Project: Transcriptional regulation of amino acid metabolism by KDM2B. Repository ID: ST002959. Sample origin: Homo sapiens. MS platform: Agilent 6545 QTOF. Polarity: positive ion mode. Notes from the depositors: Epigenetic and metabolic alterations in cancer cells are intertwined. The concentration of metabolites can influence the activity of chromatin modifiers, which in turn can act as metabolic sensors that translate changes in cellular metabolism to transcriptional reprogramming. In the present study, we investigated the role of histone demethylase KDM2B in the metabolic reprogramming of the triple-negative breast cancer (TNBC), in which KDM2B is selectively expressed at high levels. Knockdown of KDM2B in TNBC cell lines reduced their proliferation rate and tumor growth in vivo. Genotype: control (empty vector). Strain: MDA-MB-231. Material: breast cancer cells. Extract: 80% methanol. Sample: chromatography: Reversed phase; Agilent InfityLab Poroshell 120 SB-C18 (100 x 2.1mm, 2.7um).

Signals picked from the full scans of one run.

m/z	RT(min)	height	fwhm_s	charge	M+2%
315.0916	15.14	1.8e5	40	-	-
362.2521	15.15	4.5e5	6	1	-
269.2582	15.16	1.6e6	4	1	-
227.1997	15.16	4.0e5	19	-	-
286.2365	15.18	2.0e5	8	-	-
223.0629	15.19	6.5e5	45	-	-
449.0989	15.19	3.3e5	4	1	-
472.1736	15.19	3.0e5	5	1	-
527.0418	15.19	2.9e5	5	1	-
267.2673	15.19	2.2e5	22	-	-
318.2988	15.20	7.8e5	5	-	-
332.1187	15.20	7.2e5	47	-	-
333.1177	15.20	1.7e5	40	-	-
285.2413	15.20	1.7e5	4	-	-
288.2519	15.21	2.1e5	3	-	-
262.2008	15.23	2.6e5	4	-	-
225.1840	15.24	5.3e5	7	-	-
302.2318	15.27	3.2e5	5	-	-
274.2730	15.27	2.5e5	7	-	-
301.1880	15.28	1.1e6	4	-	-
352.2952	15.28	9.5e5	4	1	-
163.1115	15.28	6.4e5	5	-	-
379.1306	15.28	5.6e5	4	1	-
366.2744	15.28	5.2e5	4	1	-
267.1951	15.28	3.1e5	3	-	-
317.2673	15.28	2.6e5	8	-	-
285.2047	15.28	2.4e5	6	-	-
299.2577	15.28	1.8e5	9	-	-
272.2577	15.29	1.8e5	6	-	-
363.1578	15.29	1.8e5	5	-	-
291.1946	15.30	1.2e6	4	1	-
191.0847	15.30	1.1e6	4	-	-
221.1168	15.30	9.8e5	4	1	-
297.0815	15.30	7.5e5	55	-	-
162.9886	15.30	7.3e5	83	-	-
147.0438	15.30	3.6e5	4	-	-
374.3402	15.30	3.0e5	5	-	-
203.1061	15.30	1.8e5	3	-	-
270.2416	15.30	1.8e5	6	-	-
298.0808	15.30	1.6e5	50	-	-
409.1300	15.30	1.6e5	5	-	-
294.2421	15.31	3.4e5	5	-	-
193.1583	15.31	3.3e5	11	-	-
300.2888	15.31	2.5e5	19	-	-
273.2054	15.33	6.4e5	5	-	-
276.2164	15.33	3.0e5	7	-	-
536.4773	15.33	2.7e5	3	1	-
329.3152	15.33	1.8e5	4	-	-
297.2888	15.34	8.3e5	10	1	-
515.5491	15.35	5.9e5	3	1	-
282.2055	15.36	2.3e5	4	-	-
284.2937	15.38	2.9e5	4	-	-
411.1222	15.38	2.6e5	5	1	-
257.2102	15.41	1.4e6	5	-	-
115.0753	15.41	2.5e5	326	-	-
498.2682	15.42	1.5e6	4	1	5
274.2364	15.42	6.4e5	10	1	-
302.2677	15.42	3.2e5	6	-	-
526.3000	15.42	2.1e5	4	-	-
143.0698	15.42	1.7e5	4	-	-
255.2312	15.42	1.7e5	12	-	-
360.1796	15.43	1.2e6	6	1	-
163.0748	15.43	1.1e6	3	-	-
343.1526	15.43	9.8e5	6	1	-
388.2103	15.43	3.4e5	6	1	-
256.2630	15.43	3.3e5	3	-	-
90.0916	15.43	1.9e5	24	-	-
458.1797	15.44	9.1e5	5	1	-
236.0734	15.45	5.7e5	208	1	-
104.0755	15.45	3.1e5	12	-	-
327.2517	15.48	1.8e5	13	-	-
450.3199	15.48	1.6e5	3	-	-
290.2315	15.49	6.0e5	4	-	-
301.2362	15.49	4.8e5	5	-	-
287.2207	15.49	2.4e5	6	-	-
221.1532	15.50	8.5e5	4	1	-
311.3051	15.50	6.4e5	17	-	-
281.2467	15.50	1.8e5	13	-	-
288.2525	15.51	9.7e5	5	1	-
452.3206	15.51	3.0e5	4	1	-
497.1591	15.51	2.4e5	4	1	-
198.1848	15.51	1.6e5	22	-	-
431.3831	15.52	7.4e5	20	1	-
104.1070	15.52	5.3e5	13	-	-
426.3198	15.52	4.8e5	4	-	-
241.2263	15.52	4.8e5	17	-	-
443.1115	15.52	3.8e5	4	1	-
209.1529	15.52	3.4e5	23	-	-
245.1934	15.52	1.6e5	38	-	-
162.9888	15.56	7.9e5	6	-	-
243.1945	15.57	5.7e5	13	-	-
269.2100	15.57	3.8e5	20	-	-
471.1070	15.57	2.8e5	6	1	-
417.3471	15.57	2.1e5	6	1	-
314.2679	15.57	1.9e5	10	-	-
375.2179	15.58	4.5e5	19	-	-
215.1820	15.58	4.0e5	71	-	-
297.2886	15.59	1.4e6	5	1	-
286.2364	15.60	5.6e5	8	1	-
352.2468	15.60	4.0e5	3	-	-
301.1395	15.60	2.6e5	4	-	-
315.2521	15.60	2.2e5	16	-	-
323.2321	15.62	3.8e5	5	-	-
150.0264	15.62	2.7e5	6	-	-
362.2524	15.62	1.7e5	13	-	-
205.0854	15.63	1.0e6	6	1	-
288.2520	15.63	8.0e5	5	-	-
330.1685	15.64	1.1e6	4	1	-
325.3203	15.64	8.2e5	9	1	-
386.2320	15.64	3.3e5	4	1	-
334.2935	15.64	1.7e5	5	-	-
335.1241	15.65	2.1e5	4	-	-
207.1736	15.66	1.9e5	45	-	-
329.1820	15.67	1.5e6	5	-	-
407.1257	15.67	7.2e5	4	1	-
264.1952	15.67	4.1e5	5	-	-
284.2936	15.67	3.4e5	5	-	-
380.2412	15.67	2.3e5	4	-	-
394.2691	15.67	2.2e5	6	-	-
366.2627	15.67	2.2e5	5	-	-
251.1384	15.67	2.0e5	4	-	-
197.1893	15.67	1.9e5	11	-	-
391.1524	15.67	1.7e5	3	-	-
306.1924	15.68	6.3e5	5	-	-
315.1555	15.68	6.2e5	3	1	-
269.2467	15.70	8.4e5	6	-	-
286.2732	15.70	4.5e5	6	-	-
376.2679	15.70	1.6e5	3	-	-
507.1429	15.72	3.3e5	6	1	-
289.2361	15.72	2.2e5	6	-	-
274.2365	15.73	3.2e5	3	-	-
335.2316	15.73	2.8e5	5	-	-
267.2672	15.73	2.6e5	44	-	-
303.2057	15.73	2.6e5	3	-	-
469.1273	15.75	2.9e5	5	1	-
288.2159	15.77	4.5e5	6	-	-
281.2939	15.78	4.5e5	3	1	-
241.2156	15.78	3.7e5	4	-	-
330.2623	15.78	2.8e5	8	-	-
461.0770	15.79	4.0e5	4	1	29
111.0804	15.79	1.8e5	60	-	-
261.1838	15.80	3.8e5	4	-	-
181.0376	15.82	6.1e5	93	-	-
90.0916	15.82	2.0e5	15	-	-
453.3672	15.82	2.0e5	5	-	-
288.1951	15.84	2.3e5	4	-	-
275.1057	15.84	2.3e5	5	-	-
329.1610	15.84	2.1e5	4	-	-
233.1891	15.84	1.9e5	6	-	-
351.2379	15.84	1.8e5	3	-	-
478.3367	15.84	1.7e5	17	-	-
364.2944	15.85	1.1e6	5	1	-
391.1306	15.85	9.1e5	5	1	12
322.2482	15.85	4.2e5	5	-	-
274.2731	15.85	2.3e5	8	-	-
350.2793	15.85	2.0e5	5	-	-
246.1838	15.85	1.6e5	4	-	-
323.2317	15.86	1.1e6	5	1	-
369.1348	15.86	7.1e5	4	1	25
378.2743	15.86	6.4e5	5	1	-
289.1904	15.86	6.3e5	5	-	-
337.1082	15.86	5.5e5	4	-	-
353.1623	15.86	4.4e5	4	-	-
351.1240	15.86	4.4e5	4	-	-
259.1658	15.86	4.1e5	4	-	-
163.1114	15.86	3.7e5	4	-	-
383.1495	15.86	1.8e5	4	-	-
203.1422	15.86	1.8e5	4	-	-
254.2108	15.86	1.7e5	3	-	-
293.1738	15.87	1.4e6	7	1	-
279.2057	15.87	8.2e5	62	-	-
382.3152	15.88	3.4e5	5	-	-
83.0859	15.88	2.0e5	150	-	-
362.2523	15.88	1.9e5	8	-	-
326.3773	15.89	9.6e5	4	1	-
315.1942	15.91	6.5e5	5	-	-
313.1420	15.91	6.4e5	30	-	-
266.2106	15.91	2.6e5	5	-	-
334.2209	15.91	2.3e5	6	-	-
251.1996	15.92	2.2e5	8	-	-
417.3194	15.92	1.9e5	5	-	-
254.2295	15.92	1.8e5	4	-	-
297.2412	15.93	6.1e5	7	1	-
257.2102	15.93	5.2e5	5	-	-
243.1945	15.93	4.2e5	5	-	-
314.2681	15.93	4.0e5	6	-	-
273.2052	15.93	3.6e5	5	-	-
260.2210	15.93	1.9e5	5	-	-
342.2996	15.93	1.8e5	11	-	-
360.3612	15.94	1.3e6	5	1	-
426.3408	15.94	4.5e5	5	-	-
330.3361	15.94	3.7e5	3	-	-
276.2160	15.94	2.2e5	8	-	-
287.2208	15.94	2.0e5	4	-	-
252.1586	15.95	1.7e5	3	-	-
290.2312	15.95	1.6e5	10	-	-
324.2157	15.96	1.9e5	8	-	-
334.2934	15.98	2.3e5	3	-	-
350.3402	15.99	5.7e5	4	1	-
470.3683	15.99	3.5e5	5	1	-
241.2263	15.99	2.9e5	13	-	-
358.2939	15.99	2.6e5	11	-	-
256.2262	16.00	8.9e5	5	-	-
225.2207	16.00	7.8e5	6	-	-
270.2416	16.00	3.4e5	7	-	-
348.2736	16.00	2.9e5	10	1	-
357.1710	16.00	2.8e5	6	-	-
594.1583	16.00	2.2e5	5	1	-
90.0552	16.00	1.9e5	41	-	-
297.2886	16.01	8.0e5	3	1	-
269.2100	16.01	2.5e5	37	-	-
359.2573	16.01	1.6e5	4	-	-
302.2317	16.02	6.5e5	8	-	-
233.1891	16.02	2.5e5	7	-	-
169.0854	16.02	2.2e5	278	-	-
312.3248	16.03	9.5e5	30	-	-
304.2474	16.03	5.8e5	5	1	-
389.1105	16.03	4.7e5	25	1	22
339.2625	16.03	4.5e5	3	-	-
514.3928	16.03	3.1e5	4	1	-
315.2520	16.05	4.9e5	6	-	-
301.2362	16.05	2.3e5	5	-	-
346.3307	16.06	3.3e5	4	-	-
406.1378	16.06	2.0e5	25	-	-
313.2727	16.07	3.8e5	8	-	-
241.2156	16.07	3.4e5	8	-	-
344.3147	16.07	2.7e5	11	-	-
385.1329	16.07	2.6e5	6	-	-
558.4207	16.07	2.4e5	4	-	-
394.1337	16.07	1.6e5	6	-	-
335.2316	16.08	7.7e5	5	-	-
303.2058	16.08	4.0e5	5	-	-
380.2900	16.08	2.8e5	4	-	-
284.1881	16.08	1.9e5	6	-	-
299.3042	16.09	1.0e6	3	1	-
253.2263	16.09	9.7e5	8	1	-
295.2256	16.10	3.5e5	35	-	-
273.2051	16.10	2.6e5	5	-	-
330.2622	16.10	2.6e5	14	-	-
444.3083	16.10	2.0e5	4	-	-
602.4457	16.10	1.7e5	5	-	-
441.1322	16.12	1.5e6	5	1	6
133.0791	16.12	9.5e5	8	-	-
362.2893	16.12	3.1e5	11	-	-
267.2423	16.14	4.8e5	27	1	-
237.2206	16.14	4.4e5	7	-	-
107.0493	16.16	1.2e6	4	-	-
290.2675	16.16	9.9e5	11	-	-
275.2212	16.16	2.0e5	4	-	-
336.2265	16.17	1.4e6	4	1	-
252.1948	16.17	1.2e6	4	-	-
364.2580	16.17	6.0e5	4	1	-
341.1823	16.17	4.9e5	4	1	-
300.2888	16.17	2.4e5	7	-	-
383.1264	16.17	2.2e5	4	1	-
273.2411	16.19	3.2e5	6	-	-
373.2570	16.19	2.4e5	4	-	-
390.2843	16.19	2.4e5	6	-	-
163.1324	16.19	2.0e5	42	-	-
278.1743	16.20	6.2e5	4	-	-
257.2103	16.20	4.2e5	5	-	-
90.0916	16.20	1.8e5	11	-	-
402.3569	16.21	2.2e5	4	1	-
327.2518	16.21	2.2e5	19	-	-
411.1213	16.22	2.9e5	4	1	-
298.2731	16.23	7.2e5	5	-	-
306.2631	16.23	5.2e5	6	-	-
241.2263	16.23	3.8e5	52	-	-
429.1116	16.24	6.4e5	4	1	-
127.0724	16.24	2.1e5	133	-	-
348.2521	16.26	3.7e5	3	1	-
268.2626	16.26	2.0e5	3	-	-
257.2464	16.27	3.1e5	3	-	-
111.0803	16.27	1.8e5	24	-	-
199.1797	16.28	6.7e5	122	-	-
339.3354	16.28	5.6e5	8	1	-
274.2730	16.28	2.7e5	32	-	-
273.2050	16.28	2.0e5	7	-	-
253.2150	16.31	1.3e6	5	1	-
172.9872	16.31	1.7e5	6	-	-
369.1233	16.33	3.8e5	4	1	-
356.3146	16.33	1.6e5	5	-	-
325.3203	16.34	1.5e6	11	1	-
199.1684	16.34	1.5e6	4	-	-
468.3071	16.34	1.2e6	5	1	5
287.2207	16.34	9.7e5	4	-	-
111.1167	16.34	6.5e5	4	-	-
519.1424	16.34	3.0e5	7	1	-
353.3510	16.35	5.2e5	18	1	-
459.3939	16.36	1.8e5	4	1	-
214.2159	16.38	7.4e5	4	-	-
307.1893	16.38	3.0e5	14	-	-
308.2787	16.38	2.1e5	5	-	-
276.2156	16.41	2.5e5	5	-	-
547.3979	16.42	2.1e5	53	-	-
356.2779	16.42	1.6e5	6	-	-
352.3045	16.43	4.6e5	4	-	-
255.2311	16.44	1.1e6	5	-	-
297.2412	16.47	8.1e5	22	-	-
258.2417	16.47	5.9e5	6	1	-
314.2682	16.47	4.0e5	6	-	-
403.2311	16.47	3.6e5	4	-	-
334.3094	16.47	1.8e5	11	-	-
342.2994	16.47	1.7e5	4	-	-
199.1797	16.48	7.6e5	153	-	-
384.3456	16.48	5.3e5	15	-	-
311.2570	16.48	3.4e5	6	-	-
359.3141	16.48	2.5e5	11	-	-
400.3039	16.48	1.6e5	4	-	-
253.2151	16.49	1.4e6	5	1	-
235.2046	16.49	8.4e5	4	1	-
396.3304	16.49	7.8e5	4	1	-
332.3297	16.49	5.2e5	93	1	-
171.9890	16.49	3.0e5	244	-	-
358.2939	16.49	2.1e5	6	-	-
309.3253	16.50	3.5e5	4	-	-
293.2080	16.50	3.1e5	4	-	-
256.2263	16.50	2.1e5	6	-	-
390.3209	16.50	1.9e5	3	-	-
301.2363	16.50	1.8e5	4	-	-
299.2574	16.51	1.4e6	6	1	-
133.0792	16.51	1.0e6	7	-	-
257.2103	16.51	4.4e5	4	-	-
330.2992	16.51	4.3e5	3	-	-
239.1995	16.51	3.2e5	13	1	-
485.1230	16.51	1.9e5	4	1	-
385.3489	16.51	1.9e5	25	-	-
316.2832	16.52	1.5e6	6	1	-
302.2678	16.52	7.3e5	6	1	-
219.0466	16.52	4.1e5	293	-	-
564.4274	16.52	3.3e5	34	1	-
344.3147	16.52	2.7e5	5	-	-
329.2670	16.52	2.0e5	5	-	-
263.2357	16.54	5.1e5	4	1	-
372.3456	16.54	3.4e5	3	-	-
531.4070	16.54	3.4e5	44	-	-
301.2151	16.54	1.7e5	3	-	-
321.2390	16.54	1.6e5	6	-	-
320.2424	16.54	1.6e5	4	-	-
484.3841	16.56	5.6e5	4	1	-
255.2309	16.58	1.5e6	5	1	-
273.2411	16.58	1.9e5	4	-	-
528.4101	16.59	4.0e5	5	1	-
339.2052	16.59	2.7e5	5	1	-
468.3070	16.61	9.8e5	5	1	-
95.0857	16.61	3.9e5	100	-	-
259.1896	16.61	2.8e5	11	-	-
181.1580	16.61	1.7e5	12	-	-
242.2107	16.62	8.2e5	16	-	-
505.1439	16.62	5.1e5	6	1	-
198.1846	16.62	3.6e5	11	-	-
173.1318	16.62	3.0e5	11	-	-
572.4335	16.62	3.0e5	5	1	-
386.3254	16.62	2.9e5	12	-	-
211.1687	16.62	2.2e5	23	-	-
193.1582	16.62	1.7e5	17	-	-
226.1791	16.63	8.9e5	12	-	-
243.1945	16.63	6.3e5	11	-	-
209.1526	16.63	4.8e5	11	1	-
358.3663	16.63	4.4e5	4	1	-
269.2466	16.63	3.6e5	41	-	-
459.4147	16.63	3.3e5	9	1	-
191.1419	16.63	1.9e5	7	-	-
328.2140	16.64	3.3e5	6	-	-
312.3614	16.64	2.4e5	3	-	-
616.4614	16.64	2.0e5	5	1	-
227.1996	16.65	2.4e5	7	-	-
315.1733	16.65	2.1e5	4	-	-
390.2843	16.66	1.1e6	4	-	-
329.2097	16.66	2.2e5	5	-	-
660.4875	16.66	1.7e5	4	1	-
325.3202	16.68	5.3e5	4	-	-
221.1892	16.68	2.1e5	24	-	-
111.0804	16.69	1.7e5	151	-	-
362.2895	16.70	1.6e5	7	-	-
319.1556	16.71	1.7e5	4	-	-
288.2518	16.73	1.1e6	5	1	-
225.2207	16.73	5.0e5	5	-	-
374.3620	16.73	1.8e5	3	-	-
399.3464	16.73	1.7e5	40	-	-
316.2832	16.75	1.2e6	5	-	-
396.2405	16.75	1.0e6	4	1	-
253.2149	16.75	8.7e5	5	1	-
314.2681	16.75	6.6e5	4	-	-
494.3221	16.75	4.5e5	10	1	-
293.2078	16.75	3.0e5	3	-	-
342.2993	16.75	1.8e5	6	-	-
379.2140	16.75	1.6e5	3	-	-
160.0051	16.76	8.2e5	437	-	-
327.3358	16.76	4.6e5	3	-	-
532.4388	16.76	3.1e5	50	-	-
227.2110	16.76	1.9e5	20	-	-
255.2313	16.77	1.3e6	5	1	-
370.3299	16.77	2.1e5	7	-	-
237.2206	16.77	2.1e5	5	-	-
90.0916	16.77	1.9e5	9	-	-
273.2414	16.77	1.6e5	3	-	-
317.2672	16.78	2.6e5	4	-	-
223.2051	16.79	3.8e5	6	-	-
272.2573	16.82	4.7e5	4	-	-
